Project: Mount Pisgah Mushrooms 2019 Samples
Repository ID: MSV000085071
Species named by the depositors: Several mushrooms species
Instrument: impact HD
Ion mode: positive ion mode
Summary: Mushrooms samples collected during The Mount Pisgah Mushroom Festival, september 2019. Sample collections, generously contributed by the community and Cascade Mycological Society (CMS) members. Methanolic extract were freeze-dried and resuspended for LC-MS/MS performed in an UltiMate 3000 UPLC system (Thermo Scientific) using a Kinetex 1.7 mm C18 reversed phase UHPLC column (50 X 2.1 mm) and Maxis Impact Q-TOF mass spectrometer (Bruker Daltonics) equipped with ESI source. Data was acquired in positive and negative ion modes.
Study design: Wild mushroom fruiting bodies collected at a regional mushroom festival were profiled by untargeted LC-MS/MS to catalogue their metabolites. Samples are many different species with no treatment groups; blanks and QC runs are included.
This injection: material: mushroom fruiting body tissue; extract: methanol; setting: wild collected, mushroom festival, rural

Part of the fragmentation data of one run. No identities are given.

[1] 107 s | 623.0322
m/z (Th)	I
623.032	100.00
540.003	94.51
477.984	35.45
558.014	29.69
475.988	21.35
393.962	18.88
455.982	18.73
415.967	13.73
413.969	12.19
541.007	10.93
331.944	9.68
351.949	8.18
289.930	6.20
353.948	5.42
457.977	5.00
269.922	4.71
324.177	4.47
478.981	4.41

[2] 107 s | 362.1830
m/z (Th)	I
201.105	100.00
86.067	50.39
155.094	34.06
120.055	32.98
141.077	32.18
156.078	29.47
116.045	27.61
215.964	26.22
200.118	20.81
144.042	19.69
134.055	19.38
183.093	18.26
187.122	18.21
135.042	17.22
166.064	17.18
102.027	12.99
186.092	12.84
136.049	12.26

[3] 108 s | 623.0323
m/z (Th)	I
623.032	100.00
540.002	82.98
558.015	28.08
477.985	27.31
475.989	15.69
393.962	15.00
455.981	14.04
413.970	10.84
415.965	10.47
541.006	10.00
331.942	9.89
289.929	5.22
353.945	4.09
351.950	3.87

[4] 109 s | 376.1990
m/z (Th)	I
86.066	100.00
215.121	72.17
134.055	51.46
197.109	25.76
136.051	25.22
116.043	22.49
102.026	21.28
227.086	21.01
245.096	19.70
129.074	18.54
120.054	17.64
144.040	16.56
199.162	14.73
170.094	14.25
129.041	11.42
74.028	11.29
162.054	11.19
84.049	8.20

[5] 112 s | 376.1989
m/z (Th)	I
86.066	100.00
134.055	63.92
215.121	45.04
116.043	43.21
227.085	36.25
129.076	35.89
120.053	25.81
144.043	24.98
136.050	21.84
197.106	20.69
199.160	20.01
84.014	15.62
245.096	14.11
102.026	12.12
170.098	10.14
70.033	9.35
185.071	8.04
261.131	7.57

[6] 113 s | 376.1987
m/z (Th)	I
86.066	100.00
134.056	46.53
215.122	35.47
116.042	31.35
227.085	28.76
245.096	23.49
129.076	23.08
120.054	19.58
199.160	18.92
136.051	18.21
197.108	12.38
84.051	11.26
70.031	8.78
84.014	7.35
110.044	7.35
243.119	6.70
117.048	6.45
230.095	5.99

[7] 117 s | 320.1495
m/z (Th)	I
175.065	100.00
221.074	50.39
158.037	45.87
130.040	16.91
157.052	15.80
173.068	11.73
132.018	10.40
120.054	10.29
86.066	9.79
164.048	8.53
185.047	8.49
70.032	6.80
176.071	6.55
72.047	6.05
116.044	5.79
204.045	5.36
222.076	5.29
110.044	5.04

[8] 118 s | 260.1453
m/z (Th)	I
141.077	100.00
166.064	71.09
113.080	59.47
109.996	57.28
86.065	34.96
124.014	17.22
120.053	12.66
87.026	11.77
97.994	10.16
146.094	9.71
201.102	9.54
142.080	8.58
226.087	7.17
84.051	7.07
160.049	6.45
155.094	6.41
183.092	6.17
130.039	5.15

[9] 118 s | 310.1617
m/z (Th)	I
120.055	100.00
310.163	73.44
144.042	36.16
84.014	17.65
161.070	13.33
103.026	9.97
129.078	8.75
86.067	8.48
121.058	7.63
84.050	5.81
110.042	5.71
70.033	5.60
156.051	5.60
172.042	4.37
159.058	4.16

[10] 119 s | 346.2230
m/z (Th)	I
86.065	100.00
199.161	30.42
187.124	17.13
201.102	12.99
233.133	12.06
197.105	11.27
129.077	8.84
102.026	8.72
116.041	8.40
84.051	6.87
120.054	6.82
84.013	6.56
214.101	6.47
166.066	5.76
196.126	5.76
173.072	5.63
143.094	5.50
70.029	5.41

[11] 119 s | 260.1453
m/z (Th)	I
141.078	100.00
109.996	56.01
166.064	48.83
113.079	47.22
86.066	23.03
97.994	15.36
120.053	11.16
84.050	10.84
201.104	9.53
226.088	9.17
155.093	8.18
124.013	7.65
146.095	7.57
69.995	7.39
87.025	6.43
200.119	4.62
183.091	4.60
138.065	4.26

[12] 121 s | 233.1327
m/z (Th)	I
86.066	100.00
146.093	54.83
173.108	16.77
87.069	8.15
128.082	7.10
60.011	5.80

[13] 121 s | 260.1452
m/z (Th)	I
141.078	100.00
166.064	72.12
109.996	59.42
113.080	52.39
86.066	28.08
226.091	15.01
120.056	13.96
124.012	13.71
201.101	13.11
155.095	11.40
129.075	8.84
142.080	8.84
84.049	8.69
97.994	8.69
87.025	8.54
138.067	8.49
85.002	8.04
137.036	7.64

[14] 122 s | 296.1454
m/z (Th)	I
120.054	100.00
136.051	79.44
119.022	21.88
296.142	11.99
91.024	10.94
137.054	8.84
121.059	8.25
103.027	7.37

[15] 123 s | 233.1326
m/z (Th)	I
86.066	100.00
146.094	38.62
173.108	11.94

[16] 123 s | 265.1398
m/z (Th)	I
120.054	100.00
72.048	36.16
166.064	21.09
121.058	16.06
116.042	15.20
86.066	8.33
91.024	8.20
103.026	8.06
70.032	6.46
110.041	5.46
130.038	5.19
175.063	4.54

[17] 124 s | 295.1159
m/z (Th)	I
136.051	100.00
120.054	40.99
119.022	23.07
91.024	13.99
137.054	8.18

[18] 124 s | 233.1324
m/z (Th)	I
86.066	100.00
146.094	42.36
173.106	13.67
128.080	4.66

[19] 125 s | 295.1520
m/z (Th)	I
136.051	100.00
119.022	18.26
120.054	13.37
91.024	13.35
137.054	6.27

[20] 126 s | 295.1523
m/z (Th)	I
136.051	100.00
119.022	20.51
91.024	15.42
137.054	7.17

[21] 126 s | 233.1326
m/z (Th)	I
86.066	100.00
146.093	42.58
84.051	10.88
173.106	10.63
87.070	7.94
110.043	7.07
147.096	5.82
103.026	5.75
129.081	5.32
174.036	4.50
190.114	4.44
120.055	4.19
200.055	4.13

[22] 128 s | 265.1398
m/z (Th)	I
120.054	100.00
72.049	51.95
166.064	18.93
103.026	6.10
121.057	6.03

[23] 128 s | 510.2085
m/z (Th)	I
145.037	100.00
130.024	36.25
177.012	30.81
199.052	30.64
256.077	16.86
274.088	16.80
99.026	16.58
278.129	10.79
181.041	9.59
195.024	9.59
177.996	9.17
306.062	8.30
153.042	8.09
288.053	7.07
127.024	6.73
146.041	5.68
215.120	5.49
136.050	4.64

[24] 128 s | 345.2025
m/z (Th)	I
86.067	100.00
155.095	78.66
141.078	73.00
200.120	72.46
186.103	32.67
183.092	31.79
201.105	25.63
116.045	25.59
144.042	21.14
157.110	20.91
169.074	20.12
162.054	16.43
214.098	16.41
215.120	15.98
197.110	15.81
166.064	15.75
84.014	14.23
215.086	12.99

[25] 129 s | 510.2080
m/z (Th)	I
145.037	100.00
177.012	54.88
130.024	47.58
199.052	38.16
99.027	21.42
256.077	17.33
274.089	16.49
195.024	15.64
181.040	15.30
278.128	12.37
177.996	11.42
153.043	10.36
127.025	8.78
146.039	8.60
381.158	7.97
306.064	7.41
288.053	7.29
231.027	5.94

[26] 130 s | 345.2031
m/z (Th)	I
86.066	100.00
141.077	72.95
186.103	51.37
200.120	40.36
155.096	38.21
215.122	38.01
169.075	33.74
127.061	29.42
183.092	24.11
116.043	20.75
214.100	19.74
197.109	19.51
72.049	19.21
201.105	18.63
129.039	16.09
215.086	15.70
84.014	14.36
146.095	14.22

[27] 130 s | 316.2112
m/z (Th)	I
86.066	100.00
173.107	78.52
72.048	30.44
171.128	26.86
128.081	18.04
116.043	17.80
159.090	16.60
199.161	13.89
158.036	9.74
129.075	8.30
84.050	8.12
187.124	7.90
87.025	7.63
157.051	6.74
217.136	6.44
104.041	5.83
197.107	5.80
84.012	5.31

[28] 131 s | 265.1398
m/z (Th)	I
120.054	100.00
72.048	43.51
166.065	13.46
121.058	7.95
103.026	6.49
116.044	5.54

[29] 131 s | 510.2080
m/z (Th)	I
145.036	100.00
177.011	34.81
130.025	34.55
199.051	29.32
99.026	17.93
256.077	15.61
274.089	15.16
195.023	12.73
181.039	12.11
177.996	11.40
278.128	8.37
306.062	8.05
153.043	7.74
146.040	7.48
288.051	7.37
127.024	5.97
159.983	5.85
381.158	4.84

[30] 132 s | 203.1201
m/z (Th)	I
86.065	100.00
146.094	21.66
110.042	17.72
120.053	16.59
103.025	11.36
93.016	10.65
70.033	7.65
158.096	6.36
130.039	5.29
146.034	5.00
87.068	4.93
115.025	4.86

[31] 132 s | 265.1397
m/z (Th)	I
120.054	100.00
72.048	24.10
116.044	15.80
103.026	10.68
121.058	6.70
70.033	4.90
84.998	4.53
166.065	4.29

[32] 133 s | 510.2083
m/z (Th)	I
145.036	100.00
177.012	40.36
199.052	40.28
130.024	38.96
99.027	19.92
256.077	14.31
177.996	12.51
195.024	11.57
153.041	11.42
274.089	11.38
181.040	10.74
306.062	8.61
278.128	8.17
288.050	8.15
127.024	7.93
381.161	6.40
146.040	6.37
231.028	4.92

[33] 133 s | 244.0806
m/z (Th)	I
105.042	100.00
86.066	29.03
103.026	12.83
136.036	11.48
106.045	4.61
79.023	4.24

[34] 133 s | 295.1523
m/z (Th)	I
136.050	100.00
120.055	39.72
119.022	28.93
91.024	16.17
84.050	10.82
110.044	10.35
129.077	9.06
86.067	8.56
177.080	7.64
137.054	7.17
156.055	6.11
70.033	5.26
159.093	5.11
121.059	4.41
103.025	4.28
152.033	4.11
130.062	4.03

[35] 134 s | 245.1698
m/z (Th)	I
86.066	100.00
136.037	34.18
105.042	32.01
84.050	6.35
132.077	5.83
103.026	5.67
106.045	4.46

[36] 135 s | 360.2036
m/z (Th)	I
86.066	100.00
185.144	68.02
183.093	43.90
182.108	30.10
72.048	28.71
148.037	26.56
138.067	17.13
102.026	16.33
84.014	15.36
201.103	14.36
215.120	13.20
173.107	11.98
200.120	10.56
129.077	10.42
247.113	9.63
132.076	9.36
116.044	9.14
70.033	8.40

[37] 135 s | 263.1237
m/z (Th)	I
120.054	100.00
116.044	21.36
103.026	15.44
86.066	9.01
70.033	6.72
121.057	6.02
141.077	4.85

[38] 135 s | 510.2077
m/z (Th)	I
145.037	100.00
130.024	39.94
199.052	38.57
177.012	37.72
274.089	19.91
99.026	19.89
195.023	15.67
127.025	13.22
256.077	13.22
181.039	11.93
153.042	10.11
278.129	9.19
146.039	9.17
177.996	7.48
381.162	6.80
288.053	6.68
217.067	6.35
231.026	6.18

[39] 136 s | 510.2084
m/z (Th)	I
145.037	100.00
177.011	36.96
130.024	32.18
199.052	27.64
99.027	14.99
274.088	14.92
195.023	11.13
256.077	9.79
181.040	9.65
278.128	8.78
177.996	7.87
127.024	7.36
153.042	7.32
146.039	6.34
381.160	6.05
306.062	5.97
288.050	5.41
211.053	4.59

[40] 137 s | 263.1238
m/z (Th)	I
120.054	100.00
116.043	23.05
86.066	12.63
103.026	8.61
141.078	8.46
121.058	6.83
70.032	4.53

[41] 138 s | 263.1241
m/z (Th)	I
120.054	100.00
116.043	27.12
103.026	11.52
121.057	7.20
70.032	5.75
86.066	4.22

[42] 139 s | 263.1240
m/z (Th)	I
120.054	100.00
116.044	21.03
103.026	10.97
121.057	5.43
70.033	5.22

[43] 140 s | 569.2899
m/z (Th)	I
323.185	100.00
353.197	47.56
324.187	26.12
515.257	19.06
164.085	16.82
371.208	14.86
178.102	13.94
210.093	11.61
354.200	10.85
335.186	10.53
230.122	9.10
194.098	5.65
389.219	5.45
245.169	5.38
212.109	4.74
516.260	4.24

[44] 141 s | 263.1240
m/z (Th)	I
120.054	100.00
116.044	26.03
103.026	12.78
121.058	7.69
70.032	5.77

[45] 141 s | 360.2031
m/z (Th)	I
183.092	100.00
201.104	99.22
86.066	86.91
185.145	77.54
72.048	49.68
129.076	41.04
102.026	32.25
148.038	25.15
156.079	24.77
84.013	20.91
70.032	20.14
231.115	18.79
138.067	18.37
132.077	16.48
245.096	13.77
110.044	12.74
157.077	11.58
84.051	11.25

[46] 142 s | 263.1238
m/z (Th)	I
120.054	100.00
116.044	24.76
103.026	11.13
121.057	7.06
70.032	4.80

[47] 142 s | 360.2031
m/z (Th)	I
185.144	100.00
86.066	96.09
148.036	39.60
72.048	32.08
245.099	23.77
102.026	15.53
247.113	15.44
129.077	12.24
70.033	10.23
213.142	8.48
116.044	7.61
201.104	7.46
183.093	7.39
186.147	6.89
215.120	5.78
120.055	5.37
197.110	5.18
136.048	5.04

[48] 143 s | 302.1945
m/z (Th)	I
143.093	100.00
72.048	51.32
86.066	21.86
84.050	11.51
144.077	10.77
130.061	9.09
129.077	8.78
132.076	8.07
110.043	6.82
144.095	6.28
171.090	5.10
120.054	5.08
105.042	4.44
70.032	4.08

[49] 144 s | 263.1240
m/z (Th)	I
120.054	100.00
116.044	24.98
103.026	11.72
121.057	6.81
70.032	6.16

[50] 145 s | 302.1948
m/z (Th)	I
86.066	100.00
157.110	54.93
143.094	32.06
118.060	17.40
129.076	16.02
189.103	15.58
72.048	15.47
84.049	14.32
146.093	10.97
110.044	9.23
84.998	8.94
131.057	6.96
227.112	6.85
120.055	6.82
136.035	6.63
130.062	6.29
268.102	6.29
231.154	5.99

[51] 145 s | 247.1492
m/z (Th)	I
86.066	100.00
146.093	39.60
74.028	18.91
187.124	8.48
120.055	8.20
169.112	5.72
142.098	5.55

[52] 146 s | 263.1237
m/z (Th)	I
120.054	100.00
116.044	22.99
103.026	11.92
121.058	7.12
70.033	6.01

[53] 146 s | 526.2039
m/z (Th)	I
276.113	100.00
169.111	90.04
86.066	74.41
129.076	64.11
136.050	63.09
213.105	52.10
197.108	47.00
147.089	40.58
330.154	39.18
187.089	38.62
120.054	36.84
183.129	36.62
110.044	34.50
199.159	34.20
296.145	33.94
277.113	33.30
145.036	32.35
397.154	31.93

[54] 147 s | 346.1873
m/z (Th)	I
187.087	100.00
142.062	40.09
86.066	22.08
127.061	20.89
72.048	19.06
201.104	17.55
169.075	14.77
141.077	9.52
188.091	8.87
185.144	7.51
212.073	7.26
166.064	6.88
170.059	6.63
134.055	5.82
132.076	4.71
229.100	4.39
129.078	4.32
186.054	4.32

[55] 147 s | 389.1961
m/z (Th)	I
133.035	100.00
86.066	70.80
197.108	46.75
146.094	34.20
84.014	29.66
169.039	26.73
181.041	25.76
129.076	25.34
88.008	24.68
136.051	23.51
116.044	23.23
209.037	20.84
131.057	19.53
210.020	18.74
70.033	18.63
102.026	18.55
227.049	18.03
226.064	16.21

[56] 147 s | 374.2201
m/z (Th)	I
86.066	100.00
129.076	77.83
185.035	35.08
147.052	31.32
200.109	30.40
143.093	27.12
110.043	25.61
84.050	22.80
146.093	21.73
201.105	21.26
84.013	19.89
144.042	19.46
102.026	19.21
116.043	18.75
259.113	18.05
162.053	17.31
203.047	15.87
323.187	15.42

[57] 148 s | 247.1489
m/z (Th)	I
86.066	100.00
120.053	21.29
69.037	19.30
129.077	16.54
109.995	12.67
105.041	12.32
84.013	11.26
110.041	10.85
97.994	10.38
166.064	9.62
70.034	9.56
146.095	9.27
87.070	9.21
130.039	8.27
158.037	7.57
133.025	7.04
229.116	7.04
103.025	6.98

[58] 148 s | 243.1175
m/z (Th)	I
84.014	100.00
86.066	94.87
132.077	25.44
197.109	9.65
84.050	5.02
70.032	4.42

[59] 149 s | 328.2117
m/z (Th)	I
215.121	100.00
229.137	83.25
70.033	48.68
86.066	27.08
129.076	22.02
183.128	19.01
216.122	12.35
169.111	11.65
84.050	10.82
164.070	10.33
230.142	6.91
116.044	6.32
72.048	6.30
98.031	4.96
197.110	4.73
211.124	4.18

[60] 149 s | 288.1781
m/z (Th)	I
72.048	100.00
132.077	91.65
86.066	87.16
129.077	80.13
70.033	56.98
110.043	53.52
143.094	46.63
175.097	45.24
189.104	42.24
228.105	39.45
116.043	39.06
120.054	38.53
112.060	28.15
184.111	24.44
84.051	23.35
158.072	22.28
136.035	21.26
156.053	18.48

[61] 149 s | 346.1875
m/z (Th)	I
86.066	100.00
231.117	76.86
72.048	45.07
141.078	44.04
201.104	43.75
186.103	40.11
70.033	39.94
169.076	39.31
187.087	37.89
134.056	36.91
132.077	32.86
185.145	27.17
127.061	27.05
120.054	16.06
129.077	15.92
116.044	15.14
215.084	14.76
166.063	14.71

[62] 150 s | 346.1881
m/z (Th)	I
86.066	100.00
231.116	65.58
186.102	52.98
141.077	41.02
169.076	40.43
70.032	38.26
127.060	37.82
72.049	37.38
132.076	30.30
120.053	22.99
134.056	22.08
187.087	20.53
146.094	20.18
199.160	20.17
129.077	20.12
201.104	19.67
155.060	16.13
84.049	15.73

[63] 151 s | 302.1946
m/z (Th)	I
86.066	100.00
146.093	77.73
143.093	72.85
132.077	51.32
203.120	38.18
72.048	37.04
70.033	21.00
84.050	19.62
171.090	19.24
136.050	18.71
129.077	17.93
120.053	14.84
131.057	13.94
157.109	13.76
110.043	11.41
175.098	9.95
130.059	9.73
84.014	9.44

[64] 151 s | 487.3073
m/z (Th)	I
245.170	100.00
86.066	75.10
201.105	12.41
129.076	11.15
132.076	10.77
199.161	9.74
246.174	8.88
130.062	8.00
229.102	7.63
70.033	6.33
169.112	5.92
243.119	5.73
183.128	5.73
87.070	5.59
215.119	5.54
197.109	5.44
162.055	5.07
116.044	5.06

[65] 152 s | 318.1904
m/z (Th)	I
159.090	100.00
86.066	31.32
72.049	28.17
120.054	20.34
132.076	19.87
114.064	18.37
129.078	10.50
136.037	9.06
173.106	8.93
110.044	8.52
84.051	8.46
116.043	8.06
175.065	7.64
219.116	6.60
70.032	6.30
177.081	6.27
185.144	6.04
158.038	5.45

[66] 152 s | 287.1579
m/z (Th)	I
129.077	100.00
146.094	39.65
72.048	39.28
174.065	37.01
86.066	34.33
287.157	27.10
181.112	26.76
153.116	23.68
132.077	22.14
227.123	16.81
228.106	16.33
128.056	15.60
84.050	15.19
115.059	15.03
116.044	14.71
182.097	14.70
70.033	12.99
130.078	10.87

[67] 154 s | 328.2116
m/z (Th)	I
215.121	100.00
169.111	75.39
70.033	39.70
86.066	13.59
136.050	13.56
197.107	12.81
183.129	11.26
231.153	10.36
229.138	10.24
216.124	9.43
129.076	8.90
72.048	6.64
120.054	5.64
110.042	5.03
132.077	4.21
84.050	4.14

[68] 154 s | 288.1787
m/z (Th)	I
146.094	100.00
86.066	71.48
115.059	25.54
129.077	23.74
174.065	19.68
153.115	15.20
72.048	14.38
217.138	11.52
70.033	10.30
110.043	9.78
181.114	9.65
143.057	9.45
120.054	8.96
157.110	7.93
147.095	7.83
182.098	7.78
156.054	7.23
84.050	6.87

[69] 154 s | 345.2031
m/z (Th)	I
187.087	100.00
86.066	89.11
129.077	50.00
142.062	46.80
127.061	31.81
132.076	25.07
199.161	23.45
72.048	19.08
120.054	17.79
143.094	14.66
110.044	14.48
169.075	13.89
70.033	13.66
146.093	12.70
152.047	12.37
84.051	11.43
188.090	11.38
155.059	10.60

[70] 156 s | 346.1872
m/z (Th)	I
187.087	100.00
142.062	35.89
86.066	32.50
146.093	27.08
72.048	22.52
132.077	20.53
127.061	18.33
129.076	16.83
155.058	16.59
173.070	13.40
169.075	9.36
102.027	9.01
170.059	7.73
152.047	6.49
120.052	6.38
84.014	5.54
110.041	5.39
141.078	5.15

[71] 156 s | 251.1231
m/z (Th)	I
120.055	100.00
105.041	74.95
84.051	32.30
129.078	19.20
86.066	18.82
103.027	16.26
172.066	12.87
243.072	10.39
190.101	10.21
110.045	9.78
129.048	9.18
157.055	9.18
159.094	8.62
171.096	8.11
204.120	8.06
180.082	8.01
118.038	7.92
131.060	7.73

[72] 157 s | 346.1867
m/z (Th)	I
86.066	100.00
146.093	93.60
187.088	71.48
173.070	65.38
155.058	53.08
132.077	45.09
102.027	45.04
186.056	39.82
72.049	30.44
187.065	27.34
110.042	22.03
84.013	20.96
247.114	20.76
120.054	20.67
116.043	18.26
70.033	18.09
129.076	17.66
142.062	16.59

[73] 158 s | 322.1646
m/z (Th)	I
136.037	100.00
129.076	74.27
120.054	66.41
72.048	21.58
320.159	20.31
166.064	17.15
86.066	9.92
146.035	9.65
302.147	7.60
276.131	6.48
121.057	6.02
137.038	5.08
130.080	4.77
258.121	4.17

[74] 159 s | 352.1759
m/z (Th)	I
136.051	100.00
152.033	43.70
120.054	43.38
159.089	30.42
86.066	27.15
129.076	25.24
70.032	23.18
146.036	22.63
110.043	20.08
219.060	14.77
91.023	13.44
119.023	13.18
156.053	13.10
174.035	12.57
207.094	12.16
137.054	11.94
84.052	11.91
72.050	11.52
